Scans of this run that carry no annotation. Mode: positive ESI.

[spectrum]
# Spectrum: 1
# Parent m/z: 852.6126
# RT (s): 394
# M/Z  rel. int.
87.039  30
99.076  22
117.089  66
137.106  39
157.123  32
175.133  95
204.156  29
233.176  100
262.198  35
291.217  85

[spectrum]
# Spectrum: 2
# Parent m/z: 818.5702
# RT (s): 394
# M/Z  rel. int.
99.077  37
108.083  53
117.089  82
137.105  54
157.121  36
175.131  80
204.154  54
233.176  100
262.195  43
291.218  48

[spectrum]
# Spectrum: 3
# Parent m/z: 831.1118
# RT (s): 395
# M/Z  rel. int.
117.088  67
186.123  86
215.145  64
244.166  66
273.188  100
302.208  59
447.294  61
505.335  62
621.419  72
679.460  56

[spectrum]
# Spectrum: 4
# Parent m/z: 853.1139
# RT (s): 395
# M/Z  rel. int.
101.095  32
137.107  31
159.138  29
166.126  37
175.131  100
204.150  27
233.174  62
262.195  64
291.217  27
851.549  35

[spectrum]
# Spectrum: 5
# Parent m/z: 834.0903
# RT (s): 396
# M/Z  rel. int.
117.089  72
175.133  60
186.123  100
215.145  89
233.175  45
244.166  95
273.186  84
302.209  81
331.228  49
505.337  51

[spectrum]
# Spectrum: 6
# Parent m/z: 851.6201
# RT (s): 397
# M/Z  rel. int.
115.076  39
117.087  95
137.105  35
166.127  41
175.133  100
204.154  60
233.174  83
262.195  46
291.215  48
320.242  49

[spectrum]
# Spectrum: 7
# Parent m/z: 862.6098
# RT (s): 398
# M/Z  rel. int.
99.080  52
117.089  100
175.133  79
185.116  49
214.137  38
215.142  72
273.188  54
621.421  39
858.571  38
859.083  44

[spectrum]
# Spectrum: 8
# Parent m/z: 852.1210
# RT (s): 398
# M/Z  rel. int.
108.084  30
115.073  26
117.088  58
157.122  29
166.127  32
175.131  100
233.177  89
262.195  45
291.217  52
349.262  33

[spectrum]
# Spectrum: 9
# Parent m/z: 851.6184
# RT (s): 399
# M/Z  rel. int.
99.077  22
108.082  25
115.073  39
117.088  47
137.105  25
166.127  25
175.132  100
233.174  85
262.195  36
291.218  47

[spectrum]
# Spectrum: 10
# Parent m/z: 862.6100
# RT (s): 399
# M/Z  rel. int.
115.073  59
117.089  84
175.131  100
186.123  58
214.136  54
215.145  67
244.167  73
447.294  58
563.379  55
859.076  55

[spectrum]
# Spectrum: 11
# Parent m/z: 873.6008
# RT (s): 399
# M/Z  rel. int.
115.071  2
117.088  3
175.130  3
869.669  3
870.113  3
870.611  4
870.651  4
871.114  7
871.629  7
873.602  100

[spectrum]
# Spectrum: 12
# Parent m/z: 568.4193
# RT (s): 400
# M/Z  rel. int.
87.039  33
108.083  80
117.088  100
137.103  27
166.129  29
175.133  26
233.174  48
282.281  30
565.479  22
566.480  22

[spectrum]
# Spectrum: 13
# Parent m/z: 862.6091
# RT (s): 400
# M/Z  rel. int.
115.073  79
117.089  67
175.132  79
186.124  70
215.144  71
233.177  55
244.168  57
273.188  100
302.208  69
859.076  59

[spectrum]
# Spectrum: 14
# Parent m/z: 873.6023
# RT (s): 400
# M/Z  rel. int.
244.167  3
447.288  4
563.380  4
619.404  3
621.425  4
737.502  3
870.117  3
871.125  9
871.623  14
873.600  100

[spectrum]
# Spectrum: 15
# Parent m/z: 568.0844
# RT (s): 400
# M/Z  rel. int.
87.041  22
99.078  43
108.085  48
115.073  28
117.089  100
137.106  36
166.129  34
175.133  83
233.174  37
291.212  20

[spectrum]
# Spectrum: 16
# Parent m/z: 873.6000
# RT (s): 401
# M/Z  rel. int.
117.089  3
175.133  2
186.122  3
244.165  3
273.190  3
621.416  3
870.118  2
871.125  12
871.623  12
873.600  100

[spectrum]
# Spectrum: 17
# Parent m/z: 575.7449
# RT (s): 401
# M/Z  rel. int.
108.085  83
115.074  52
117.089  100
137.106  48
166.127  40
175.130  84
233.175  58
337.106  35
447.297  34
505.337  39

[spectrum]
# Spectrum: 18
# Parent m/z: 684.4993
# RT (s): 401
# M/Z  rel. int.
87.038  31
99.078  24
108.082  32
117.089  100
137.105  33
157.119  35
166.128  26
175.130  90
233.179  56
307.265  30

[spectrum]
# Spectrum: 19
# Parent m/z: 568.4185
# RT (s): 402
# M/Z  rel. int.
87.040  35
99.077  22
108.083  94
115.072  27
117.088  100
137.106  55
157.121  24
166.125  35
175.132  88
233.175  57

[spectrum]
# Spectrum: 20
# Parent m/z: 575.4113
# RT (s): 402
# M/Z  rel. int.
99.078  34
108.084  100
117.088  87
137.106  57
175.132  72
195.149  51
215.148  32
233.176  52
447.292  34
575.412  39

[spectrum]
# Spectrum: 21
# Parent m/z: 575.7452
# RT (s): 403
# M/Z  rel. int.
108.083  89
117.089  96
137.106  36
166.126  86
175.132  100
186.125  35
195.148  47
195.804  41
215.150  63
233.176  48

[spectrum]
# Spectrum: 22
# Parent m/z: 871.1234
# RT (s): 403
# M/Z  rel. int.
175.133  18
331.212  13
389.254  17
447.292  13
505.338  17
563.382  18
622.420  12
679.458  22
737.495  18
871.125  100

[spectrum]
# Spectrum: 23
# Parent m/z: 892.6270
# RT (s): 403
# M/Z  rel. int.
117.088  69
175.133  64
186.124  56
215.146  100
244.166  71
273.189  68
302.208  65
447.297  86
737.500  54
889.652  79

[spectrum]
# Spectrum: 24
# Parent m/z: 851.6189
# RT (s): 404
# M/Z  rel. int.
108.083  29
115.073  31
117.088  70
157.121  32
166.126  38
175.132  100
204.153  39
233.175  98
262.197  45
291.217  42

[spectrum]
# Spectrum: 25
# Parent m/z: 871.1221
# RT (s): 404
# M/Z  rel. int.
175.133  22
186.125  15
447.289  26
505.333  17
563.377  17
621.420  28
679.458  18
737.506  20
863.614  12
871.124  100

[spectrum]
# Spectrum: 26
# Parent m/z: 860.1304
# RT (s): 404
# M/Z  rel. int.
117.088  88
175.132  85
186.124  87
215.145  97
244.166  89
273.186  87
447.294  78
621.421  79
679.463  100
858.578  73

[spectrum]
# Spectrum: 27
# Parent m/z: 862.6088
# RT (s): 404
# M/Z  rel. int.
117.088  76
175.133  71
186.123  79
215.145  86
233.174  44
244.167  94
273.188  100
302.207  71
331.228  45
447.296  47

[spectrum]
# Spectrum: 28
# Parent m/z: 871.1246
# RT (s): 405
# M/Z  rel. int.
175.134  30
186.123  19
215.142  25
244.167  19
273.186  19
563.378  27
621.416  27
679.464  20
737.509  18
871.122  100

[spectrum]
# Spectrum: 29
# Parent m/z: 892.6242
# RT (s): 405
# M/Z  rel. int.
186.124  49
215.143  66
244.166  58
302.207  64
331.223  48
505.336  46
563.375  46
621.419  57
889.662  100
890.657  65

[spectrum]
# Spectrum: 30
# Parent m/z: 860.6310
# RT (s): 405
# M/Z  rel. int.
117.087  78
175.132  86
186.123  100
215.145  90
244.166  94
273.188  95
447.295  73
563.378  68
621.417  70
679.458  81

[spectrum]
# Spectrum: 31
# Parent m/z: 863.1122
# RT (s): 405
# M/Z  rel. int.
117.088  60
175.131  52
186.124  79
215.145  79
244.166  83
273.187  100
302.208  60
331.229  47
563.377  58
621.417  55

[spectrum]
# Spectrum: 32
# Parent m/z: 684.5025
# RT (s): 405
# M/Z  rel. int.
99.078  24
108.083  41
115.073  32
117.089  100
137.105  38
166.124  21
175.133  54
204.154  17
233.175  44
291.219  26

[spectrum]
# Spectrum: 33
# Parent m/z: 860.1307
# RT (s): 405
# M/Z  rel. int.
117.089  66
175.131  75
186.124  98
215.145  89
244.167  86
273.187  100
302.209  86
447.295  72
505.337  63
679.457  64

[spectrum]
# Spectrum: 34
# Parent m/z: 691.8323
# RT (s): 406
# M/Z  rel. int.
99.077  45
108.083  52
117.089  76
137.105  48
166.126  65
175.132  100
215.152  45
224.172  28
349.260  31
447.291  34

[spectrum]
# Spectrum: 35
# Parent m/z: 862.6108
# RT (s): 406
# M/Z  rel. int.
117.088  79
175.132  67
186.123  93
215.145  92
244.167  100
273.188  100
302.208  80
505.334  54
563.377  52
679.459  54

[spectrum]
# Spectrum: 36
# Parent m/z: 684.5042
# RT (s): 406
# M/Z  rel. int.
99.079  21
108.083  55
115.072  23
117.088  83
137.105  31
166.127  20
175.132  100
233.177  38
291.217  21
307.263  23

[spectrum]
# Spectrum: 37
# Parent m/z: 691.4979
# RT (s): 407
# M/Z  rel. int.
108.083  73
117.088  100
137.105  98
166.128  56
175.132  53
195.143  31
215.148  34
233.176  64
505.335  40
621.420  33

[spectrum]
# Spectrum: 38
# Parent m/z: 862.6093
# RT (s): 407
# M/Z  rel. int.
117.088  79
175.131  89
186.123  100
215.144  84
233.174  54
244.165  92
273.187  88
302.208  66
447.293  50
621.419  59

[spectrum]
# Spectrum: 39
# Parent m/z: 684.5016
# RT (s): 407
# M/Z  rel. int.
87.040  51
99.078  26
108.085  75
115.071  30
117.089  100
137.105  34
166.127  28
175.132  100
233.176  81
349.263  24

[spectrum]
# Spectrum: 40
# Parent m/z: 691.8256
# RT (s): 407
# M/Z  rel. int.
108.084  63
115.072  39
117.087  70
137.105  100
166.128  40
175.132  59
186.124  45
233.175  42
291.221  44
679.454  43

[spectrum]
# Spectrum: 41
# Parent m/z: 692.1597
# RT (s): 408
# M/Z  rel. int.
81.027  30
99.076  34
108.084  83
117.089  100
137.106  36
166.125  65
175.131  92
233.174  57
291.226  27
389.253  30

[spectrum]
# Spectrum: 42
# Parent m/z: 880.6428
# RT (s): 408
# M/Z  rel. int.
99.078  48
101.094  58
117.088  61
137.106  46
157.119  46
175.132  100
204.154  55
233.174  92
262.196  43
291.219  77

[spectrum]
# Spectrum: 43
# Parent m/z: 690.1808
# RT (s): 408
# M/Z  rel. int.
99.077  53
108.084  88
115.075  48
117.089  100
166.127  59
175.130  92
186.123  50
215.146  53
233.175  63
447.293  47

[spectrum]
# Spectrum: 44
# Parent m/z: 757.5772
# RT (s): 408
# M/Z  rel. int.
117.088  23
157.121  19
175.135  13
215.145  12
438.278  14
467.312  14
753.477  14
754.491  31
755.490  12
757.583  100

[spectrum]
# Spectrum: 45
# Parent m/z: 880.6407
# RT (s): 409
# M/Z  rel. int.
115.071  35
117.088  76
157.121  27
175.133  66
195.148  23
204.154  33
233.175  100
262.194  36
291.214  56
291.720  23

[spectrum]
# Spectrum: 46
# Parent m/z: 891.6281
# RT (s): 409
# M/Z  rel. int.
115.074  76
175.131  57
186.123  37
233.173  33
273.186  100
360.251  39
371.103  42
621.420  36
679.454  33
889.648  85

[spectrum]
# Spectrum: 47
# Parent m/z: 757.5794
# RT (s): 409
# M/Z  rel. int.
117.086  15
175.133  12
186.126  10
215.153  10
409.264  15
467.300  12
582.378  12
754.503  24
755.523  14
757.579  100

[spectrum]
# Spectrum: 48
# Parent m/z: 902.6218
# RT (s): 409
# M/Z  rel. int.
99.077  5
175.137  8
233.174  6
244.164  5
331.218  6
737.502  7
899.602  19
900.155  8
900.653  20
902.620  100

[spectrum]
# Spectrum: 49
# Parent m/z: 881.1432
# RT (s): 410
# M/Z  rel. int.
87.041  35
99.077  47
108.083  41
117.089  100
166.126  32
175.131  81
204.154  65
233.178  90
262.195  54
291.217  76

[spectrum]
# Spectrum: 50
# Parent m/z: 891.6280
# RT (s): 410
# M/Z  rel. int.
175.133  53
186.123  100
273.187  88
331.232  61
355.071  88
445.278  61
447.296  52
563.381  52
679.479  56
889.649  69

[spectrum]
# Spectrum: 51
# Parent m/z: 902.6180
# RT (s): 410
# M/Z  rel. int.
157.102  5
506.314  5
851.561  5
898.661  4
899.123  4
899.655  7
900.166  8
900.596  11
900.713  6
902.621  100

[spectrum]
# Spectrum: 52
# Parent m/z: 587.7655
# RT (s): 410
# M/Z  rel. int.
99.076  29
108.083  87
117.088  83
155.075  17
175.132  100
194.105  20
213.120  27
233.172  27
558.010  21
586.045  82

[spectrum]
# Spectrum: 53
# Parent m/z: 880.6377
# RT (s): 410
# M/Z  rel. int.
99.078  34
108.082  42
115.073  39
117.089  78
157.121  44
175.131  100
204.151  49
233.175  93
262.195  41
291.216  64

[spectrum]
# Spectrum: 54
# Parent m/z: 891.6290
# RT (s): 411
# M/Z  rel. int.
117.086  48
175.132  81
233.174  56
273.185  49
302.208  53
355.071  58
621.419  39
887.597  100
888.099  55
888.598  46

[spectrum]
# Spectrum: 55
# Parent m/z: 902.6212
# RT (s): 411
# M/Z  rel. int.
166.128  3
175.134  3
273.189  3
505.336  3
899.134  6
899.585  7
899.639  3
900.141  17
900.588  6
902.619  100

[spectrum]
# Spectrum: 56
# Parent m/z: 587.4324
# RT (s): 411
# M/Z  rel. int.
87.040  36
99.078  26
108.083  100
117.090  56
118.092  18
137.105  57
166.128  18
175.132  53
233.170  15
558.012  22

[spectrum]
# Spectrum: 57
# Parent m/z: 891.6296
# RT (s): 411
# M/Z  rel. int.
117.087  58
175.131  61
215.147  58
243.158  57
244.167  68
273.187  87
302.209  75
887.600  74
888.097  100
888.602  62

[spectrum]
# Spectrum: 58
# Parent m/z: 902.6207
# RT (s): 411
# M/Z  rel. int.
563.375  3
679.464  3
737.492  3
853.586  3
899.126  4
899.576  4
899.676  5
900.143  9
900.650  10
902.620  100

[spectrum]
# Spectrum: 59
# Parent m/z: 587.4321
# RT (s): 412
# M/Z  rel. int.
87.039  13
99.079  34
108.083  73
115.076  25
117.089  100
137.105  21
175.133  80
233.174  30
291.216  18
483.354  14

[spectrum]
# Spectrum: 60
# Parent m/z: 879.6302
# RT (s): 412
# M/Z  rel. int.
108.082  43
115.073  43
117.089  65
137.105  35
166.125  33
175.132  100
204.153  35
233.175  88
262.197  50
291.217  36

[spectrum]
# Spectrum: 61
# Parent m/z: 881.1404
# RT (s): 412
# M/Z  rel. int.
108.082  24
117.088  73
137.105  35
166.127  33
175.132  100
204.152  36
233.174  78
262.197  30
291.218  51
349.258  26

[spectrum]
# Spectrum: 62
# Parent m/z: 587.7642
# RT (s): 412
# M/Z  rel. int.
108.082  96
115.075  33
117.090  100
137.107  26
166.126  33
175.133  82
204.154  21
233.173  62
291.216  23
586.047  30

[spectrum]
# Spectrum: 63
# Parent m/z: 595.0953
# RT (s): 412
# M/Z  rel. int.
87.040  45
108.084  100
117.089  88
137.105  40
157.121  30
166.128  42
175.131  31
195.803  37
215.146  42
505.333  37

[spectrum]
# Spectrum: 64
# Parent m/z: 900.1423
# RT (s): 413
# M/Z  rel. int.
117.086  25
175.136  21
206.149  20
215.143  35
233.174  25
244.166  39
505.334  34
563.377  37
621.418  49
900.147  100

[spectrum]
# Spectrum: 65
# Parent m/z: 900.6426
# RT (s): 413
# M/Z  rel. int.
115.076  43
117.086  33
175.130  34
447.292  36
505.327  41
563.380  63
621.417  52
679.454  43
737.489  47
900.648  100

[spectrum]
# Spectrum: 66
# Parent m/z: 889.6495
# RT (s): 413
# M/Z  rel. int.
117.088  68
175.133  100
186.124  77
215.146  65
244.165  90
273.187  94
302.208  74
389.255  60
887.598  64
888.102  74

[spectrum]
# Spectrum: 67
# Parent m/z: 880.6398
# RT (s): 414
# M/Z  rel. int.
101.093  33
108.083  37
117.088  72
157.121  31
166.127  29
175.132  87
204.154  38
233.174  100
262.197  59
291.218  44

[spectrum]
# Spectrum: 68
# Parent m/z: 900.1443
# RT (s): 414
# M/Z  rel. int.
101.093  23
117.086  28
175.135  39
186.123  26
215.145  20
244.168  24
563.375  39
621.416  23
738.489  22
900.141  100

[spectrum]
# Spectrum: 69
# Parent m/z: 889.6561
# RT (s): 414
# M/Z  rel. int.
117.088  86
175.132  84
186.124  100
215.145  92
244.166  72
273.189  85
505.338  66
621.420  66
679.462  64
888.105  67

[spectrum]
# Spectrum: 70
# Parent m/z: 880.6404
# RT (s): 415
# M/Z  rel. int.
99.077  33
117.089  78
137.105  38
157.121  35
166.127  34
175.132  93
204.153  35
233.175  100
262.196  57
291.217  53

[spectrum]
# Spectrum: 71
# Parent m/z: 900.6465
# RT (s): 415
# M/Z  rel. int.
117.089  16
175.132  18
186.126  34
233.176  21
273.184  18
447.292  41
505.337  36
621.422  31
737.512  21
900.644  100

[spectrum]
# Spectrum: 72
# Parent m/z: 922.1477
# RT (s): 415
# M/Z  rel. int.
117.086  56
175.133  87
186.122  100
215.152  70
244.164  56
302.208  81
389.263  65
447.293  97
621.419  54
679.461  83

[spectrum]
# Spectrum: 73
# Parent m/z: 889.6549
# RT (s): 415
# M/Z  rel. int.
117.088  72
186.124  100
215.145  79
244.166  91
273.187  97
302.207  77
331.228  69
447.294  82
621.423  73
737.502  67

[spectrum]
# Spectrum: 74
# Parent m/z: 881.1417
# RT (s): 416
# M/Z  rel. int.
108.083  28
117.088  65
137.105  30
157.120  26
166.127  28
175.132  71
204.154  35
233.175  100
262.196  46
291.218  44

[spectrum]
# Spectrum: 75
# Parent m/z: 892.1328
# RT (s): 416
# M/Z  rel. int.
117.088  81
175.131  100
186.123  80
215.145  84
244.166  92
273.187  72
447.297  72
621.417  65
737.501  66
795.542  60

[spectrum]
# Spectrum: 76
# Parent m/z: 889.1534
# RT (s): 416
# M/Z  rel. int.
117.088  72
175.133  69
186.124  78
215.145  72
244.165  100
273.187  69
302.207  81
331.228  61
563.379  72
621.422  62

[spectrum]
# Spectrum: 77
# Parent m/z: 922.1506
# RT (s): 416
# M/Z  rel. int.
117.090  72
186.123  66
233.176  85
244.166  61
273.189  100
447.296  72
505.343  79
621.417  70
679.461  59
795.552  59

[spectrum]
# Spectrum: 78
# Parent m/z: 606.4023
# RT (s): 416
# M/Z  rel. int.
108.083  42
115.072  48
117.089  92
155.078  50
175.094  53
175.130  71
213.121  100
232.113  63
261.136  74
357.206  71

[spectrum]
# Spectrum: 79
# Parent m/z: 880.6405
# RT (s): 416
# M/Z  rel. int.
115.073  36
117.088  72
137.105  34
157.120  33
166.126  31
175.132  100
204.154  44
233.175  99
262.196  60
291.217  58

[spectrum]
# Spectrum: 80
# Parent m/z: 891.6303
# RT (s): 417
# M/Z  rel. int.
175.133  73
186.124  100
215.145  90
233.176  75
244.166  78
273.186  91
389.253  77
621.419  87
679.459  97
737.500  78

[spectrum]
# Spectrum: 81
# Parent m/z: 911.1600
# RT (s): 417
# M/Z  rel. int.
108.083  54
115.073  50
117.089  87
157.120  61
175.133  53
233.173  100
262.196  50
291.212  36
909.102  34
909.594  49

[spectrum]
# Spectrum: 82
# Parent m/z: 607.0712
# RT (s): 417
# M/Z  rel. int.
117.089  100
166.124  51
174.070  77
175.132  77
193.773  58
194.106  56
213.124  57
232.113  53
233.178  52
261.131  58

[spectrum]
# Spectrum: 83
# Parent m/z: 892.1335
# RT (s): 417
# M/Z  rel. int.
117.088  76
175.133  81
186.123  99
215.145  93
233.175  62
244.166  85
273.187  100
302.209  84
331.228  68
505.335  56

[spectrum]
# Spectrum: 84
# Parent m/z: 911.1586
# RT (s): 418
# M/Z  rel. int.
99.078  45
117.088  73
157.120  54
175.133  99
204.154  77
233.175  100
262.195  50
291.220  57
349.258  66
909.609  68

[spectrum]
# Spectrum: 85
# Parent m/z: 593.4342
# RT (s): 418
# M/Z  rel. int.
108.083  95
117.088  99
137.106  53
157.121  46
175.132  100
186.121  50
195.148  48
195.803  62
233.173  90
563.374  42

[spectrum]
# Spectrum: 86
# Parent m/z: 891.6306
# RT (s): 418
# M/Z  rel. int.
117.088  88
175.133  67
186.123  70
215.144  100
233.175  47
244.167  88
273.187  95
302.208  82
563.380  52
679.460  49

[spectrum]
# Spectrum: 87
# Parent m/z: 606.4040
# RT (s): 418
# M/Z  rel. int.
117.088  40
175.131  44
193.774  77
194.107  35
213.784  51
227.200  100
232.115  73
233.116  36
290.156  62
328.180  36

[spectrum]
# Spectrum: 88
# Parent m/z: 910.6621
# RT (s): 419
# M/Z  rel. int.
101.094  56
115.073  49
117.090  100
157.120  41
175.131  63
204.152  50
233.175  66
262.194  45
291.217  54
657.477  36

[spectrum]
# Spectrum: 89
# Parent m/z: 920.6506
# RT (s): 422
# M/Z  rel. int.
115.073  44
117.087  56
175.131  49
233.174  61
244.166  49
447.299  44
505.334  54
916.615  77
917.119  100
917.622  62

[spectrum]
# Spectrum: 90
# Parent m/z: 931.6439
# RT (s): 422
# M/Z  rel. int.
101.095  14
157.118  10
175.134  12
445.275  10
737.498  13
928.650  16
928.702  10
929.172  15
929.659  19
931.640  100

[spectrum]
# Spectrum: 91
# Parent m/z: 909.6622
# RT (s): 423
# M/Z  rel. int.
99.078  34
115.074  46
117.088  65
157.120  37
175.133  87
204.153  39
233.175  100
262.196  33
291.216  94
349.261  38

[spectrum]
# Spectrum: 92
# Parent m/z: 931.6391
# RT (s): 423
# M/Z  rel. int.
115.074  7
157.119  6
177.116  5
186.124  5
447.298  9
928.157  7
928.657  7
929.178  10
929.684  7
931.640  100

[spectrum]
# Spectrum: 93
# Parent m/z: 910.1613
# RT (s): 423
# M/Z  rel. int.
108.083  51
115.073  34
117.087  63
137.106  36
157.121  44
175.133  98
204.153  33
233.175  100
262.198  52
291.218  78

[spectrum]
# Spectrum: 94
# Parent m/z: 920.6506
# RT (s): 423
# M/Z  rel. int.
115.072  48
117.089  94
175.132  57
186.122  57
563.380  44
679.460  79
916.612  100
917.117  81
917.625  59
918.122  64

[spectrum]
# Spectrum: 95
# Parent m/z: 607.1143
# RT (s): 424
# M/Z  rel. int.
87.039  27
99.078  30
108.083  83
115.075  45
117.089  100
137.104  53
175.134  68
195.149  27
227.200  41
233.173  29

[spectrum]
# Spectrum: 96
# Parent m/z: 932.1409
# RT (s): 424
# M/Z  rel. int.
175.135  5
186.123  5
233.176  6
447.295  5
737.502  6
928.164  7
929.161  19
929.684  13
930.159  9
932.146  100

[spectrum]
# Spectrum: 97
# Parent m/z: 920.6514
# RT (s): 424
# M/Z  rel. int.
117.087  67
175.134  53
215.145  69
244.166  56
273.186  48
302.207  81
916.619  80
917.120  100
917.622  52
918.129  47

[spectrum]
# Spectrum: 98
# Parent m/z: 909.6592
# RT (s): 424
# M/Z  rel. int.
108.084  37
115.073  35
117.089  70
137.105  44
157.119  30
166.125  23
175.132  100
233.175  78
262.195  43
291.217  29

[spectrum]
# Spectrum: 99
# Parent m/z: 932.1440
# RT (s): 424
# M/Z  rel. int.
117.087  7
186.127  4
233.174  4
679.460  6
928.160  6
929.155  9
929.664  12
930.174  7
930.637  36
932.144  100

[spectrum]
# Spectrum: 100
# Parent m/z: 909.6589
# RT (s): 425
# M/Z  rel. int.
115.073  40
117.088  82
137.104  34
157.121  35
175.132  100
204.153  39
233.174  84
262.195  52
291.217  54
320.239  22

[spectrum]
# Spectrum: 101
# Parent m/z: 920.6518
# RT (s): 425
# M/Z  rel. int.
117.089  82
175.132  82
186.120  93
244.165  86
273.187  86
302.208  65
505.337  73
916.620  93
917.123  100
917.630  65

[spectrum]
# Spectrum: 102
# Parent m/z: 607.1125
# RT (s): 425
# M/Z  rel. int.
87.041  25
99.078  17
101.093  18
108.082  81
115.072  27
117.089  100
137.105  37
166.127  39
175.132  93
233.173  39

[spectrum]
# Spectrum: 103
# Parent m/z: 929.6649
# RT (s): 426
# M/Z  rel. int.
117.091  25
175.133  26
186.121  24
273.188  46
447.297  29
563.377  32
679.466  25
737.509  32
853.579  24
929.672  100

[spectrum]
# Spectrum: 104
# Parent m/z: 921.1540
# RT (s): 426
# M/Z  rel. int.
99.077  64
117.089  66
175.133  73
215.144  67
244.168  100
273.186  85
302.208  85
679.462  62
737.505  59
917.123  64

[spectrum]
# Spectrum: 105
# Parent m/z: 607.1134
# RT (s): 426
# M/Z  rel. int.
87.041  24
99.079  25
108.084  82
115.073  40
117.089  100
137.107  30
157.120  18
175.133  97
227.199  27
233.176  61

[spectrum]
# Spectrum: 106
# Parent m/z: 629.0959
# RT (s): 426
# M/Z  rel. int.
115.073  14
117.090  24
175.090  12
233.178  12
328.181  13
625.500  73
626.502  59
626.547  12
627.505  18
629.092  100

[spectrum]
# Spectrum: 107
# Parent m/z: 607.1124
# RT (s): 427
# M/Z  rel. int.
87.040  19
99.077  14
108.084  64
115.073  20
117.088  100
137.105  51
157.120  13
166.126  32
175.133  80
233.175  46

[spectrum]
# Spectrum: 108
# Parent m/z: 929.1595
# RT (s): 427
# M/Z  rel. int.
175.131  32
215.148  33
302.206  25
505.347  29
621.416  26
679.466  35
737.506  37
853.584  24
921.154  24
929.166  100

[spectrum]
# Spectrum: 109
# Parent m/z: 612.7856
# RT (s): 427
# M/Z  rel. int.
99.079  23
108.083  100
117.088  77
137.105  37
166.125  29
175.133  63
186.123  36
195.149  34
233.175  66
563.384  25

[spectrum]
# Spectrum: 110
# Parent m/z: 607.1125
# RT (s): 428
# M/Z  rel. int.
87.040  20
99.077  20
108.083  70
115.072  31
117.088  100
137.105  54
166.125  26
175.133  96
204.152  22
233.175  38

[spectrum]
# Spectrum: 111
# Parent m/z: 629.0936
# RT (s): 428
# M/Z  rel. int.
108.083  16
117.089  14
175.132  19
193.775  17
203.093  13
232.113  12
233.174  14
625.499  40
626.510  22
629.094  100

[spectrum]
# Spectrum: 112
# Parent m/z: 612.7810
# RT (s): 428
# M/Z  rel. int.
108.083  95
117.088  100
166.125  50
175.132  59
186.124  49
195.806  44
233.175  55
389.256  47
447.294  42
505.338  42

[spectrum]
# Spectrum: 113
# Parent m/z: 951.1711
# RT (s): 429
# M/Z  rel. int.
117.088  100
186.123  82
233.174  62
273.192  76
302.207  63
360.249  52
389.267  57
447.303  53
679.459  54
737.503  91

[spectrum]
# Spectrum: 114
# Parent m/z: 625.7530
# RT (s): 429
# M/Z  rel. int.
245.937  3
393.972  3
475.995  4
477.987  6
540.006  9
558.015  3
622.029  100
623.032  63
623.520  4
624.034  12

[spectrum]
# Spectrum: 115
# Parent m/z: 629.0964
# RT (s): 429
# M/Z  rel. int.
117.088  37
174.070  12
175.129  20
193.772  17
203.094  13
261.135  11
262.133  22
625.501  13
626.504  12
629.094  100

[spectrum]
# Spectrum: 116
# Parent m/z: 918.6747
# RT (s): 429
# M/Z  rel. int.
117.089  93
175.132  81
186.123  72
215.146  70
233.175  89
244.165  73
273.186  72
302.211  100
621.419  74
679.460  74

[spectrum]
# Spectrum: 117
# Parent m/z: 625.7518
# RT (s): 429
# M/Z  rel. int.
475.993  2
477.989  3
540.008  4
558.019  3
622.028  100
623.032  71
623.523  3
624.035  12

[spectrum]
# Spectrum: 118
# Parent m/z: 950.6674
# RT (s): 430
# M/Z  rel. int.
186.121  77
244.165  53
302.711  46
331.229  47
418.290  47
447.295  52
505.335  100
563.377  47
795.540  60
921.659  54

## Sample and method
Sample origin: Homo sapiens
MS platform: maXis
Material: skin
Clinical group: healthy
Project: DrugMetabolism
